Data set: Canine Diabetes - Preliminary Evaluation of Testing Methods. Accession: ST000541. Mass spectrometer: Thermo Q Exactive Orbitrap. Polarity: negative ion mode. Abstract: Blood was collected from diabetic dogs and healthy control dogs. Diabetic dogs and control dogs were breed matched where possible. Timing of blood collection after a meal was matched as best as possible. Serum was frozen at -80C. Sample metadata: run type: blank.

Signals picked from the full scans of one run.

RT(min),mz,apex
12.20,168.0024,2.2e4
12.20,99.0197,2.2e4
12.20,175.0623,3.8e4
12.20,150.0672,3.4e4
12.20,84.0280,2.0e4
12.21,307.1548,3.3e4
12.23,90.9332,6.4e4
12.25,435.2961,3.9e4
12.26,215.1650,2.6e4
12.27,93.0074,1.1e5
12.27,287.2225,4.5e4
12.28,82.9536,9.9e4
12.31,345.1469,2.5e4
12.31,355.1760,2.6e4
12.31,343.2123,4.1e4
12.32,425.2674,7.1e4
12.32,564.3303,3.0e4
12.32,209.1545,3.0e4
12.33,500.2779,3.7e4
12.34,90.9808,4.4e4
12.34,307.1548,2.9e4
12.36,258.9155,9.1e4
12.36,188.9331,5.4e4
12.36,136.9096,5.2e4
12.36,326.9030,3.1e4
12.36,135.0313,2.8e4
12.36,94.9247,5.2e4
12.36,238.9315,3.8e4
12.36,112.0152,2.1e4
12.38,136.8946,8.4e4
12.38,186.0785,2.3e4
12.39,90.9808,4.0e4
12.39,172.0629,2.1e4
12.41,287.2226,4.4e4
12.42,277.1805,6.4e4
12.43,93.0074,1.1e5
12.46,112.9985,1.3e5
12.48,271.1913,5.8e4
12.48,104.0251,2.7e4
12.48,90.0094,2.4e4
